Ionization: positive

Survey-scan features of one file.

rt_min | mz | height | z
16.36 | 484.488 | 1.6e1 | -
16.36 | 102.094 | 1.6e1 | -
16.36 | 197.977 | 1.3e1 | -
16.37 | 540.547 | 5.2e1 | -
16.37 | 605.575 | 3.8e1 | -
16.37 | 638.651 | 3.4e1 | -
16.37 | 692.700 | 3.2e1 | -
16.37 | 647.629 | 3.0e1 | -
16.37 | 535.495 | 2.2e1 | -
16.38 | 674.669 | 3.9e1 | 1
16.38 | 656.613 | 2.5e1 | -
16.38 | 229.136 | 2.4e1 | -
16.38 | 140.996 | 1.8e1 | -
16.38 | 105.954 | 1.2e1 | -
16.39 | 590.557 | 4.9e1 | 1
16.39 | 595.604 | 3.6e1 | -
16.39 | 512.514 | 3.3e1 | -
16.39 | 528.542 | 2.4e1 | -
16.39 | 584.499 | 1.5e1 | -
16.39 | 640.676 | 1.4e1 | -
16.39 | 136.023 | 1.3e1 | -
16.40 | 618.601 | 5.4e1 | -
16.40 | 567.562 | 3.4e1 | -
16.40 | 698.668 | 2.3e1 | -
16.40 | 730.700 | 2.2e1 | -
16.40 | 469.928 | 1.0e1 | -
16.41 | 624.644 | 4.6e1 | -
16.41 | 579.568 | 4.2e1 | -
16.41 | 674.656 | 3.5e1 | -
16.41 | 623.634 | 3.2e1 | -
16.41 | 637.635 | 2.8e1 | -
16.41 | 612.644 | 2.2e1 | -
16.41 | 500.518 | 1.6e1 | -
16.41 | 512.521 | 3.3e1 | -
16.41 | 603.562 | 3.3e1 | -
16.41 | 686.668 | 2.4e1 | -
16.41 | 539.528 | 2.3e1 | -
16.41 | 645.620 | 1.8e1 | -
16.41 | 821.530 | 1.2e1 | -
16.42 | 568.579 | 5.2e1 | -
16.42 | 524.521 | 4.4e1 | -
16.42 | 619.582 | 3.0e1 | -
16.42 | 443.327 | 2.8e1 | -
16.42 | 561.506 | 2.8e1 | -
16.42 | 621.616 | 2.7e1 | -
16.42 | 547.498 | 2.2e1 | -
16.42 | 691.693 | 1.9e1 | -
16.42 | 170.092 | 1.3e1 | -
16.43 | 273.168 | 3.9e1 | -
16.43 | 577.553 | 3.0e1 | -
16.43 | 633.613 | 2.5e1 | -
16.43 | 598.617 | 2.3e1 | -
16.43 | 611.633 | 2.2e1 | -
16.43 | 653.678 | 2.1e1 | -
16.43 | 217.108 | 2.0e1 | -
16.43 | 544.491 | 1.8e1 | -
16.43 | 468.451 | 1.5e1 | -
16.43 | 726.681 | 1.5e1 | -
16.43 | 837.574 | 1.3e1 | -
16.44 | 660.634 | 4.9e1 | -
16.44 | 441.307 | 4.8e1 | 1
16.44 | 635.633 | 4.3e1 | -
16.44 | 584.513 | 1.3e1 | -
16.45 | 581.579 | 3.9e1 | -
16.45 | 531.388 | 1.5e1 | -
16.46 | 630.594 | 4.6e1 | -
16.46 | 229.143 | 3.6e1 | -
16.46 | 338.341 | 3.3e1 | -
16.46 | 553.549 | 3.1e1 | -
16.46 | 534.510 | 3.1e1 | -
16.46 | 586.541 | 2.9e1 | -
16.46 | 600.543 | 2.6e1 | -
16.46 | 139.992 | 2.5e1 | -
16.46 | 663.660 | 2.1e1 | -
16.46 | 112.088 | 1.7e1 | -
16.46 | 141.961 | 1.3e1 | -
16.46 | 550.531 | 5.3e1 | -
16.46 | 602.560 | 4.6e1 | -
16.46 | 690.682 | 3.6e1 | -
16.46 | 595.594 | 3.4e1 | -
16.46 | 665.673 | 2.7e1 | -
16.47 | 589.545 | 3.3e1 | -
16.47 | 559.504 | 2.7e1 | -
16.47 | 492.459 | 1.4e1 | -
16.48 | 579.560 | 3.1e1 | -
16.48 | 427.302 | 2.6e1 | -
16.48 | 575.525 | 2.6e1 | -
16.48 | 589.556 | 2.4e1 | -
16.48 | 471.323 | 2.4e1 | -
16.48 | 561.506 | 2.1e1 | -
16.48 | 143.961 | 2.0e1 | -
16.48 | 675.690 | 1.9e1 | -
16.49 | 648.639 | 5.4e1 | -
16.49 | 638.642 | 4.8e1 | -
16.49 | 512.514 | 2.7e1 | -
16.49 | 304.972 | 2.6e1 | -
16.49 | 587.531 | 2.0e1 | -
16.49 | 611.635 | 2.0e1 | -
16.49 | 355.281 | 1.9e1 | -
16.49 | 535.499 | 1.6e1 | -
